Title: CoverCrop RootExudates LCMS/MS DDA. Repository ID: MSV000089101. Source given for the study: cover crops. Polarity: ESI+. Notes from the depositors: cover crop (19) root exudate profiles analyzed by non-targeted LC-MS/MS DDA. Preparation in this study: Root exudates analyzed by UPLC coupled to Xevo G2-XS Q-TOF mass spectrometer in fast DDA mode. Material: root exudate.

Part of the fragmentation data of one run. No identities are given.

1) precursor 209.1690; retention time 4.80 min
#m/z (Th)	Abundance
55.052	0.02
83.051	0.02
83.087	0.09
100.076	0.13
111.041	0.03
111.049	0.03
127.123	1.00
128.128	0.08
182.152	0.02

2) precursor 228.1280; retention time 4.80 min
#m/z (Th)	Abundance
82.063	0.03
82.073	0.04
83.049	0.05
83.086	0.10
84.094	0.02
100.076	1.00
110.061	0.10
111.045	0.42
112.052	0.04
128.067	0.05
128.077	0.08
146.082	0.03
182.155	0.53
183.159	0.08

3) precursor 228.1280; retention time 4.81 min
#m/z (Th)	Abundance
55.057	0.03
82.064	0.07
83.086	0.05
100.076	1.00
101.076	0.03
110.065	0.10
111.043	0.36
111.049	0.09
118.064	0.04
119.069	0.04
128.071	0.10
146.080	0.04
182.153	0.60
183.159	0.04

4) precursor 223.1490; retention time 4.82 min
#m/z (Th)	Abundance
79.057	0.09
81.067	0.16
81.074	0.18
83.085	0.06
97.973	0.09
98.097	1.00
99.094	0.05
141.105	0.07
141.112	0.10
143.115	0.27
143.123	0.26
180.078	0.05
182.096	0.06
209.122	0.05

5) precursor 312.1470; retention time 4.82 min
#m/z (Th)	Abundance
95.028	0.12
124.080	0.14
130.049	0.19
130.992	0.14
149.001	0.17
211.063	0.28
212.067	0.72
213.059	1.00
213.070	0.49
213.140	0.12
225.096	0.11
231.089	0.11
252.143	0.22
312.147	0.11

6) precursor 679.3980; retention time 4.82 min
#m/z (Th)	Abundance
87.049	0.10
89.064	0.39
131.074	0.10
133.087	1.00
177.113	0.42
221.141	0.11
250.143	0.27
250.155	0.16
251.144	0.05
479.359	0.06
546.151	0.06
556.958	0.06
658.818	0.05
662.194	0.06

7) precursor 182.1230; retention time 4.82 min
#m/z (Th)	Abundance
56.946	0.10
79.052	0.09
80.975	0.15
83.080	0.11
83.086	0.16
83.096	0.38
97.972	0.47
100.076	1.00
100.932	0.09
123.037	0.10
138.131	0.08
153.073	0.08
167.076	0.26
168.079	0.13

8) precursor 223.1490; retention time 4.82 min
#m/z (Th)	Abundance
79.054	0.08
81.070	0.27
83.085	0.04
97.972	0.16
98.099	1.00
99.097	0.07
100.116	0.04
100.939	0.03
137.965	0.06
143.119	0.24
144.129	0.04
167.078	0.04
181.091	0.04
208.110	0.04

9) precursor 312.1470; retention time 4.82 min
#m/z (Th)	Abundance
95.026	0.16
105.070	0.08
113.038	0.10
139.999	0.08
140.078	0.06
148.999	0.07
211.060	0.09
211.068	0.15
212.068	0.44
213.064	1.00
231.073	0.21
253.133	0.06
272.123	0.10
294.195	0.11

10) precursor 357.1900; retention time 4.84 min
#m/z (Th)	Abundance
114.093	0.02
239.120	0.10
239.134	0.04
257.132	1.00
258.128	0.03
258.141	0.12
275.143	0.39

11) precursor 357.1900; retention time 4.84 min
#m/z (Th)	Abundance
169.071	0.02
211.135	0.03
239.121	0.09
257.133	1.00
258.134	0.11
275.142	0.34
276.148	0.05

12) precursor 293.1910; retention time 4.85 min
#m/z (Th)	Abundance
91.053	0.03
111.059	0.03
115.062	0.02
115.106	0.03
129.067	1.00
130.071	0.03
131.087	0.03
149.135	0.03
151.126	0.03
177.142	0.03
193.106	0.04
211.076	0.10
211.143	0.77
217.175	0.03

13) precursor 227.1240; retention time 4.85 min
#m/z (Th)	Abundance
91.059	0.06
118.066	0.96
119.069	0.03
145.071	0.31
145.078	1.00
146.081	0.08
146.089	0.03
155.058	0.03
169.096	0.02
182.166	0.03

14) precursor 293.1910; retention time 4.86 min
#m/z (Th)	Abundance
111.056	0.03
129.062	0.26
129.069	1.00
130.068	0.05
137.089	0.03
165.029	0.04
177.141	0.09
177.151	0.03
211.072	0.04
211.143	0.76
211.154	0.19
212.109	0.03
220.096	0.03
275.141	0.03

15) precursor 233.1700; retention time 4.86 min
#m/z (Th)	Abundance
69.045	0.65
83.086	0.03
151.123	1.00
152.127	0.07

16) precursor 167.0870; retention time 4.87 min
#m/z (Th)	Abundance
67.041	0.24
77.039	0.25
80.050	0.42
82.055	0.79
82.068	0.51
84.960	1.00
84.965	0.94
91.056	0.40
94.065	0.78
95.062	0.29
105.068	0.34
105.075	0.30
127.059	0.41
139.128	0.28

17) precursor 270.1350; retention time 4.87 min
#m/z (Th)	Abundance
69.046	1.00
114.093	0.79
152.128	0.42
165.140	0.26
179.037	0.29
187.080	0.84
187.092	0.42
188.080	0.88
188.090	0.83
189.091	0.34
229.044	0.43
229.054	0.68
229.062	0.25
252.178	0.34

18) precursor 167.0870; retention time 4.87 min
#m/z (Th)	Abundance
79.053	0.30
80.049	0.36
80.055	0.28
82.052	0.36
82.058	0.22
82.070	0.47
83.064	0.22
84.961	1.00
91.058	0.28
94.065	0.20
95.061	0.65
95.074	0.29
105.077	0.26
139.121	0.22

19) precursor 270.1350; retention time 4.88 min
#m/z (Th)	Abundance
69.045	0.07
93.038	0.03
114.088	0.03
114.098	0.07
137.025	0.06
145.063	0.03
179.035	0.41
187.080	0.09
188.087	0.25
201.053	0.03
215.075	0.05
224.111	0.04
229.051	1.00
243.063	0.05

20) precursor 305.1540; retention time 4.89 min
#m/z (Th)	Abundance
91.053	0.42
141.069	1.00
148.077	0.65
157.082	0.40
164.073	0.50
166.087	0.47
175.110	0.44
187.083	0.50
205.145	0.39
223.012	0.41
223.156	0.58
242.151	0.42
260.202	0.45
263.187	0.41

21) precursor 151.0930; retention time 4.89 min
#m/z (Th)	Abundance
55.054	0.06
69.045	1.00
69.950	0.07
79.055	0.06
80.053	0.07
82.064	0.05
83.086	0.14
84.081	0.04
91.056	0.07
107.056	0.04
110.095	0.03
122.090	0.10
135.033	0.03
136.092	0.03

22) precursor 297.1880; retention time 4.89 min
#m/z (Th)	Abundance
83.084	0.16
83.091	0.12
98.025	0.40
100.114	0.23
156.098	0.12
169.133	0.52
170.120	0.71
171.122	0.13
180.104	0.40
180.139	1.00
198.151	0.42
215.137	0.25
237.195	0.13
251.214	0.12

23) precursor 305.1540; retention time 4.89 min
#m/z (Th)	Abundance
91.064	0.99
93.076	0.82
123.058	0.69
150.094	0.62
152.078	0.56
157.079	0.62
159.120	0.44
160.113	0.72
168.087	0.41
204.136	0.48
205.143	0.64
223.154	0.98
259.088	0.44
305.151	1.00

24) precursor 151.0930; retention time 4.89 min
#m/z (Th)	Abundance
55.056	0.10
68.993	0.02
69.046	1.00
70.055	0.07
77.039	0.07
81.056	0.02
81.070	0.05
105.068	0.03
106.033	0.02
109.092	0.03
124.964	0.02
124.971	0.02
136.111	0.02

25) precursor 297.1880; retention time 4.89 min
#m/z (Th)	Abundance
98.025	0.29
100.113	0.36
115.051	0.14
126.129	0.29
142.121	0.17
156.104	0.21
156.111	0.18
169.132	1.00
170.120	0.39
180.110	0.43
180.134	0.14
180.143	0.27
215.140	0.41
251.211	0.35

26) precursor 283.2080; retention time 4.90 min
#m/z (Th)	Abundance
83.083	0.03
83.089	0.09
93.075	0.03
100.113	1.00
101.113	0.02
121.102	0.04
138.129	0.24
139.134	0.05
166.123	0.26
201.104	0.03
265.228	0.13
266.169	0.02
266.237	0.06

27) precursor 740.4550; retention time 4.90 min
#m/z (Th)	Abundance
87.045	0.08
89.057	0.14
89.064	0.11
131.069	0.08
133.086	1.00
134.088	0.04
177.114	0.42
178.123	0.04
221.136	0.07
265.164	0.17
309.195	0.09
353.219	0.12
723.440	0.72
724.443	0.34

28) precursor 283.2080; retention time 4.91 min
#m/z (Th)	Abundance
81.067	0.02
83.085	0.06
93.070	0.04
100.113	1.00
117.142	0.02
121.101	0.03
138.128	0.23
166.123	0.25
166.133	0.09
167.132	0.02
201.105	0.06
265.230	0.18

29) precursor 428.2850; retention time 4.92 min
#m/z (Th)	Abundance
114.093	1.00
166.125	0.06
210.151	0.51
228.161	0.10
228.174	0.11
231.095	0.05
245.187	0.07
265.235	0.08
266.212	0.41
283.243	0.12
284.225	0.06
300.269	0.08
393.274	0.07
428.281	0.07

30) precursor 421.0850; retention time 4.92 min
#m/z (Th)	Abundance
149.023	0.66
171.006	0.15
207.068	1.00
210.159	0.04
224.200	0.03
229.049	0.36
241.229	0.07
247.065	0.06
323.234	0.08
339.034	0.04
350.251	0.05
363.068	0.10
381.189	0.09
386.215	0.04

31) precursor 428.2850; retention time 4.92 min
#m/z (Th)	Abundance
100.110	0.29
114.091	1.00
114.098	0.41
166.117	0.17
184.138	0.28
210.142	0.31
210.150	0.80
210.163	0.26
227.179	0.29
228.159	0.16
245.187	0.18
266.212	0.38
283.241	0.32
300.275	0.22

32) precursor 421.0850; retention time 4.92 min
#m/z (Th)	Abundance
65.047	0.06
121.027	0.04
121.105	0.04
149.024	0.67
207.069	1.00
224.200	0.11
229.048	0.66
230.056	0.09
241.230	0.14
273.099	0.06
293.094	0.04
320.658	0.04
321.036	0.04
363.071	0.17

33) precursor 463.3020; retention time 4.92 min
#m/z (Th)	Abundance
186.095	0.58
196.030	0.48
210.078	0.49
234.189	0.68
264.171	1.00
276.048	0.64
282.120	0.90
282.139	0.83
314.251	0.65
356.147	0.59
365.132	0.59
381.984	0.54
423.221	0.54
427.192	0.96

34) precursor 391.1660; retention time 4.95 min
#m/z (Th)	Abundance
112.112	0.69
149.029	1.00
153.091	0.62
192.184	0.78
196.171	0.59
207.065	0.59
210.126	0.62
234.139	0.60
239.091	0.85
241.210	0.63
251.207	0.62
277.205	0.66
285.998	0.62
291.168	0.60

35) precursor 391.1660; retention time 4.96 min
#m/z (Th)	Abundance
81.039	0.64
190.142	0.48
207.067	0.59
210.129	0.48
224.070	0.38
231.120	1.00
241.197	0.80
276.127	0.37
288.077	0.38
330.219	0.51
346.246	0.38
351.167	0.38
373.181	0.47
391.168	0.42

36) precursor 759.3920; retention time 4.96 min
#m/z (Th)	Abundance
223.065	0.02
231.129	0.04
383.270	0.03
408.805	0.04
509.130	0.03
538.171	0.03
548.868	0.02
630.256	0.02
647.654	0.02
650.796	0.02
676.222	0.03
677.644	0.04
715.340	0.04
759.398	1.00

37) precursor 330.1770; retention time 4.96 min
#m/z (Th)	Abundance
58.064	0.07
84.077	0.08
84.085	0.09
102.093	0.63
107.053	0.24
114.093	0.06
135.081	1.00
173.095	0.08
196.169	0.09
241.119	0.11
248.182	0.06
267.137	0.41
267.148	0.10
268.143	0.06

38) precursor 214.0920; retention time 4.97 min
#m/z (Th)	Abundance
115.056	0.02
157.088	0.12
157.098	0.04
158.097	0.14
168.088	0.02
171.101	0.03
185.085	0.05
186.092	1.00
187.092	0.07
187.102	0.03
198.124	0.02
199.144	0.04

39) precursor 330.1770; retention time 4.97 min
#m/z (Th)	Abundance
58.067	0.07
84.082	0.09
102.089	0.31
102.095	0.50
107.049	0.22
114.090	0.05
114.097	0.05
135.080	1.00
136.092	0.10
196.133	0.06
196.171	0.04
267.139	0.27
267.150	0.09
268.140	0.05

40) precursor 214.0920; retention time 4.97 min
#m/z (Th)	Abundance
104.050	0.03
131.074	0.06
131.929	0.04
157.090	0.12
158.092	0.06
158.103	0.16
170.059	0.03
171.108	0.05
185.083	0.03
185.090	0.05
186.092	1.00
187.095	0.05
198.126	0.04
199.136	0.03

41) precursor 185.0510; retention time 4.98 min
#m/z (Th)	Abundance
69.045	0.55
70.045	0.08
81.069	0.08
81.074	0.17
81.078	0.21
84.964	0.18
115.053	0.09
128.063	0.09
130.069	0.08
140.052	0.33
141.074	0.06
167.061	1.00
167.072	0.17
170.098	0.08

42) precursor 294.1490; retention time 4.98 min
#m/z (Th)	Abundance
112.115	0.06
123.105	0.15
150.112	0.08
150.119	0.07
151.124	0.07
177.140	1.00
178.144	0.29
178.154	0.09
191.156	0.22
192.165	0.26
194.084	0.11
219.187	0.35
220.200	0.05
247.185	0.06

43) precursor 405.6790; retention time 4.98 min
#m/z (Th)	Abundance
164.073	0.04
182.152	0.03
229.035	0.05
233.045	0.03
275.137	0.04
305.137	0.03
329.271	0.05
347.182	0.04
347.198	0.03
365.195	1.00
366.126	0.04
366.207	0.15
388.188	0.04
388.236	0.03

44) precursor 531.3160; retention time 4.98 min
#m/z (Th)	Abundance
89.057	0.27
89.062	0.75
89.069	0.11
99.080	0.15
99.087	0.09
133.087	1.00
151.098	0.07
177.112	0.08
195.134	0.07
221.140	0.08
241.131	0.07
249.175	0.07
331.755	0.08
334.210	0.10

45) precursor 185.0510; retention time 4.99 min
#m/z (Th)	Abundance
69.046	0.95
79.052	0.17
79.057	0.29
81.074	0.28
84.962	0.39
102.961	0.13
123.038	0.11
140.048	0.53
140.057	0.17
145.089	0.11
152.059	0.13
167.060	0.82
167.068	1.00
170.107	0.23

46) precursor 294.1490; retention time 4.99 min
#m/z (Th)	Abundance
95.066	0.10
123.082	0.07
123.105	0.20
150.120	0.10
151.126	0.09
155.076	0.07
177.141	1.00
178.148	0.41
191.154	0.34
192.165	0.45
219.178	0.15
219.191	0.35
220.193	0.07
277.230	0.05

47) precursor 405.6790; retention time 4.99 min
#m/z (Th)	Abundance
144.095	0.03
232.089	0.03
258.138	0.04
281.224	0.02
307.140	0.06
307.163	0.03
315.209	0.03
324.202	0.03
347.151	0.03
347.175	0.07
361.167	0.03
365.194	1.00
366.197	0.13
388.221	0.03

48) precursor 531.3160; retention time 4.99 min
#m/z (Th)	Abundance
85.065	0.06
87.048	0.09
89.061	0.41
133.086	1.00
143.111	0.07
177.117	0.37
195.122	0.09
197.045	0.06
240.167	0.08
363.102	0.06
426.711	0.14
470.120	0.06
514.296	0.06
526.487	0.08

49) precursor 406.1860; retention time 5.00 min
#m/z (Th)	Abundance
197.124	0.02
292.107	0.02
307.157	0.05
309.138	0.02
347.186	0.08
347.208	0.03
365.194	1.00
366.196	0.08
375.713	0.03
406.186	0.07

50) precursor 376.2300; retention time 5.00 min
#m/z (Th)	Abundance
109.032	0.03
126.059	0.10
144.065	0.25
151.124	0.04
226.146	1.00
227.151	0.08

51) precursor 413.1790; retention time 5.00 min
#m/z (Th)	Abundance
114.092	0.39
120.043	0.37
127.076	0.51
150.992	0.34
251.093	0.69
255.169	0.53
268.219	0.40
301.272	0.36
309.208	0.36
314.230	1.00
331.135	0.38
333.171	0.41
384.200	0.62
397.153	0.57

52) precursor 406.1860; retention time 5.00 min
#m/z (Th)	Abundance
94.037	0.03
147.110	0.03
233.132	0.03
249.984	0.03
307.153	0.04
307.162	0.03
324.181	0.03
344.345	0.04
345.145	0.03
347.178	0.06
347.195	0.04
365.195	1.00
366.175	0.03
366.202	0.15

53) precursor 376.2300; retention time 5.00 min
#m/z (Th)	Abundance
114.100	0.03
126.052	0.04
126.058	0.04
144.068	0.18
149.024	0.03
149.064	0.03
151.125	0.09
226.144	1.00
227.145	0.08
240.116	0.03
243.131	0.03
272.169	0.03
295.159	0.03
365.188	0.03

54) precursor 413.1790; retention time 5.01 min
#m/z (Th)	Abundance
114.095	0.54
115.103	0.46
126.056	0.38
160.085	0.40
242.179	0.46
247.186	0.41
260.109	0.42
284.145	0.43
295.178	0.40
332.128	0.89
372.166	1.00
374.106	0.57
377.184	0.43
396.207	0.48

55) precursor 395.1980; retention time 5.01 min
#m/z (Th)	Abundance
89.059	1.00
89.065	0.53
122.058	0.21
133.087	0.85
187.078	0.19
223.106	0.20
240.107	0.19
275.139	0.25
277.119	0.16
322.261	0.17
337.149	0.27
337.213	0.20
360.227	0.27
395.195	0.98

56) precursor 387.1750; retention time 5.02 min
#m/z (Th)	Abundance
107.048	0.06
107.057	0.05
135.081	1.00
136.083	0.11
267.141	0.13
267.152	0.04
302.170	0.07
327.172	0.21
327.188	0.05
328.177	0.04
344.199	0.19
345.207	0.15
370.173	0.14
370.184	0.07

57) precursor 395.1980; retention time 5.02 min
#m/z (Th)	Abundance
89.060	1.00
133.087	0.30
133.098	0.08
177.110	0.08
177.123	0.17
193.079	0.10
201.128	0.09
221.138	0.09
263.108	0.10
264.018	0.08
275.115	0.30
314.134	0.10
331.167	0.09
377.161	0.11

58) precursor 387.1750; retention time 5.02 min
#m/z (Th)	Abundance
107.048	0.05
112.118	0.08
135.082	1.00
142.065	0.07
173.093	0.06
234.197	0.05
236.097	0.06
267.143	0.10
327.168	0.21
327.178	0.08
328.176	0.05
344.203	0.38
370.176	0.25
371.179	0.13

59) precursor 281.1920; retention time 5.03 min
#m/z (Th)	Abundance
72.045	0.07
90.054	0.06
91.058	0.02
95.092	0.03
98.096	0.04
99.057	0.23
117.067	0.56
172.134	0.11
199.145	1.00
200.146	0.09

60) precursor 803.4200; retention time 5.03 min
#m/z (Th)	Abundance
670.858	0.01
803.425	1.00

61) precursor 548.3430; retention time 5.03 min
#m/z (Th)	Abundance
89.058	0.19
89.065	0.11
90.071	0.08
133.087	1.00
134.093	0.08
143.107	0.25
177.116	0.50
187.134	0.13
239.151	0.10
275.184	0.09
355.250	0.08
390.315	0.08
440.272	0.11
548.342	0.42

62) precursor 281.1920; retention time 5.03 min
#m/z (Th)	Abundance
72.046	0.03
98.097	0.05
99.057	0.19
112.112	0.03
117.066	0.33
117.075	0.07
139.124	0.05
149.027	0.02
172.133	0.08
172.140	0.04
181.133	0.03
199.146	1.00
200.148	0.13

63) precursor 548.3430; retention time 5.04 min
#m/z (Th)	Abundance
89.057	0.34
89.063	0.68
131.067	0.18
133.084	1.00
133.092	0.52
143.106	0.15
177.107	0.19
177.117	0.29
231.162	0.28
352.120	0.17
363.123	0.20
414.202	0.15
487.697	0.16
531.342	0.24

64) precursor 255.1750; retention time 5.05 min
#m/z (Th)	Abundance
83.085	0.16
100.112	0.21
110.096	0.26
110.102	0.10
111.080	0.10
111.088	0.16
128.108	0.21
128.113	0.10
138.094	1.00
139.077	0.13
141.074	0.09
210.185	0.13
238.164	0.09
238.176	0.12

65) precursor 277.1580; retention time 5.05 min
#m/z (Th)	Abundance
95.064	0.59
114.089	0.58
117.066	0.35
176.143	0.54
177.106	1.00
195.043	0.41
195.090	0.37
195.168	0.44
201.044	0.55
201.063	0.55
219.108	0.32
231.067	0.34
232.211	0.66
260.195	0.69

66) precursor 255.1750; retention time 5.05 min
#m/z (Th)	Abundance
83.087	0.18
93.069	0.09
95.085	0.09
100.110	0.06
110.098	0.25
111.079	0.05
111.086	0.05
114.085	0.04
128.110	0.05
138.094	1.00
139.078	0.13
139.097	0.05
172.113	0.04
238.161	0.11

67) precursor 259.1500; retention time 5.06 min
#m/z (Th)	Abundance
71.060	0.11
91.055	0.04
107.048	0.20
120.045	0.06
130.925	0.04
136.109	0.15
136.117	0.29
153.139	1.00
154.139	0.04
160.083	0.08
185.119	0.04
227.118	0.04
242.190	0.11
242.201	0.05

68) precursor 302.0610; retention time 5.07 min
#m/z (Th)	Abundance
69.043	0.19
69.048	0.23
145.073	0.20
185.086	0.61
187.083	0.18
209.207	0.15
220.044	0.34
221.042	1.00
221.054	0.41
242.203	0.19
265.088	0.16
266.160	0.17
284.190	0.14
284.204	0.20

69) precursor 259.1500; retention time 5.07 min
#m/z (Th)	Abundance
71.060	0.09
71.064	0.07
107.049	0.35
120.049	0.07
136.114	0.43
137.121	0.07
153.138	1.00
153.150	0.28
154.138	0.05
159.063	0.09
160.078	0.10
160.085	0.14
242.192	0.12
242.208	0.08

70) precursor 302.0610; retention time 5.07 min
#m/z (Th)	Abundance
69.048	0.14
140.092	0.19
151.121	0.13
153.144	0.16
166.993	0.15
185.077	0.10
203.154	0.22
214.164	0.16
220.051	0.27
221.046	1.00
240.139	0.11
261.117	0.17
285.157	0.14
285.202	0.14

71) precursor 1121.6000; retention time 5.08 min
#m/z (Th)	Abundance
409.357	0.10
421.343	0.21
421.358	0.24
439.358	1.00
440.360	0.31
457.369	0.85
458.374	0.30
597.379	0.19
615.392	0.21
616.395	0.10
619.420	0.14
633.401	0.31
975.530	0.23
976.512	0.09

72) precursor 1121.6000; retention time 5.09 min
#m/z (Th)	Abundance
309.119	0.14
421.347	0.46
439.357	0.89
439.378	0.29
440.363	0.70
457.368	1.00
457.389	0.16
615.389	0.32
619.425	0.25
633.403	0.45
634.410	0.25
637.434	0.14
783.486	0.15
975.514	0.33

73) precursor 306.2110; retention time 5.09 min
#m/z (Th)	Abundance
91.055	1.00
92.057	0.03
143.080	0.02
207.085	0.03
207.149	0.05
214.181	0.84
215.187	0.12
225.166	0.04
289.164	0.02
306.212	0.02

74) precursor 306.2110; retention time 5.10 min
#m/z (Th)	Abundance
58.067	0.02
91.055	1.00
207.148	0.03
214.183	0.73
215.181	0.02
215.189	0.05
224.180	0.02
225.157	0.04
225.168	0.03
244.105	0.03
249.111	0.02
288.081	0.02

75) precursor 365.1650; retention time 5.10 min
#m/z (Th)	Abundance
149.021	0.09
149.030	0.08
199.140	0.06
204.170	0.07
204.980	0.06
305.166	0.07
307.159	0.59
308.154	0.09
324.165	0.09
343.172	0.07
347.164	0.12
347.186	1.00
347.203	0.22
348.192	0.24

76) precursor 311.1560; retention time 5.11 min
#m/z (Th)	Abundance
81.074	0.07
112.112	0.38
129.028	0.08
137.060	0.05
147.041	1.00
147.051	0.20
177.148	0.05
189.004	0.08
212.061	0.09
229.126	0.09
238.121	0.07
249.151	0.06
293.162	0.08
293.183	0.08

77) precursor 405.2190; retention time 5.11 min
#m/z (Th)	Abundance
89.059	0.13
133.098	0.10
149.029	0.27
213.075	0.08
226.184	0.09
247.063	0.09
257.103	0.18
289.129	0.08
307.068	0.09
324.123	0.15
347.155	0.08
347.195	0.19
365.193	1.00
387.235	0.08

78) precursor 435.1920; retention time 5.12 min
#m/z (Th)	Abundance
112.114	1.00
133.102	0.26
207.063	0.98
224.138	0.26
259.064	0.91
266.194	0.72
267.150	0.38
290.160	0.30
305.114	0.33
314.750	0.44
351.955	0.27
406.228	0.80
413.206	0.49
418.242	0.47

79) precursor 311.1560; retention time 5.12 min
#m/z (Th)	Abundance
100.110	0.11
112.113	0.46
112.121	0.06
129.035	0.09
147.042	1.00
178.133	0.06
180.104	0.14
183.162	0.07
184.975	0.06
189.004	0.07
229.117	0.07
229.127	0.12
231.182	0.09
237.112	0.09

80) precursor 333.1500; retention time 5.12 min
#m/z (Th)	Abundance
134.096	0.22
149.023	0.41
193.146	0.15
204.978	1.00
204.991	0.15
211.078	0.24
219.040	0.22
222.106	0.17
251.090	0.18
251.103	0.44
251.189	0.29
271.204	0.28
293.136	0.24
315.194	0.19

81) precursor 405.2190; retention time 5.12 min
#m/z (Th)	Abundance
73.031	0.18
80.055	0.11
89.062	0.26
102.066	0.11
133.089	0.16
190.091	0.13
213.071	0.12
307.151	0.13
312.154	0.16
323.240	0.14
326.270	0.10
347.150	0.11
365.193	1.00
387.177	0.37

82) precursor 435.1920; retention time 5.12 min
#m/z (Th)	Abundance
79.056	0.53
149.019	0.53
149.028	0.56
167.032	0.54
167.043	0.73
179.086	0.57
207.066	1.00
212.105	0.54
261.170	0.61
279.172	0.82
353.219	0.82
406.217	0.80
406.711	0.82
417.239	0.81

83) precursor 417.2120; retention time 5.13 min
#m/z (Th)	Abundance
89.058	0.74
89.064	0.84
133.082	0.84
133.090	0.64
144.074	0.80
207.063	0.43
207.085	0.25
208.073	0.27
209.077	0.25
210.113	0.31
251.149	0.24
312.212	0.26
371.242	0.30
417.209	1.00

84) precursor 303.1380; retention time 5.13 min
#m/z (Th)	Abundance
69.047	0.15
79.055	0.04
109.073	0.03
138.090	0.03
148.964	0.02
150.043	0.04
176.965	0.03
221.043	1.00
221.133	0.03
221.147	0.03
222.054	0.10
222.146	0.04
263.176	0.03
265.159	0.03

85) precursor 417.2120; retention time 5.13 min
#m/z (Th)	Abundance
89.058	0.57
89.063	0.25
95.051	0.14
112.112	0.13
122.071	0.12
133.087	1.00
144.075	0.33
144.085	0.11
149.024	0.13
150.060	0.14
166.093	0.11
177.110	0.17
207.072	0.19
229.050	0.12

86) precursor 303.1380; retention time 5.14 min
#m/z (Th)	Abundance
69.046	0.14
107.052	0.03
176.965	0.02
183.114	0.02
185.082	0.03
187.080	0.02
203.114	0.03
220.954	0.02
221.043	1.00
221.174	0.02
222.048	0.07
222.059	0.02

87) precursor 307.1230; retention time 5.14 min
#m/z (Th)	Abundance
99.056	0.18
127.119	0.18
133.109	0.32
143.085	0.36
164.107	0.18
181.134	0.28
207.145	0.28
207.154	0.40
209.172	0.27
225.161	1.00
226.158	0.30
249.109	0.47
263.212	0.75
289.143	0.84

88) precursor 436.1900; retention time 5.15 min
#m/z (Th)	Abundance
149.023	1.00
195.072	0.71
200.154	0.55
207.065	0.98
207.079	0.77
225.167	0.64
245.042	0.61
265.105	0.70
266.112	0.63
339.160	0.67
349.210	0.67
419.235	0.56
419.337	0.55
436.194	0.79

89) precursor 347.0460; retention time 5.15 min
#m/z (Th)	Abundance
121.025	0.12
133.066	1.00
133.074	0.32
149.024	0.67
150.024	0.34
166.088	0.12
207.063	0.44
207.074	0.37
207.109	0.14
229.048	0.30
232.162	0.17
273.199	0.11
283.032	0.11
307.153	0.61

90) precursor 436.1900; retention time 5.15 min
#m/z (Th)	Abundance
91.052	0.56
149.134	0.55
162.048	0.60
177.133	0.64
191.164	0.74
213.167	1.00
265.107	0.73
296.124	0.52
359.216	0.79
377.168	0.65
407.721	0.75
414.193	0.71
419.233	0.75
419.339	0.71

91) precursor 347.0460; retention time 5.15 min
#m/z (Th)	Abundance
133.062	0.26
133.069	0.19
147.085	0.15
149.026	1.00
150.028	0.14
171.002	0.14
171.009	0.24
185.112	0.34
207.065	0.44
229.047	0.15
232.160	0.14
243.117	0.17
307.153	0.37
312.152	0.14
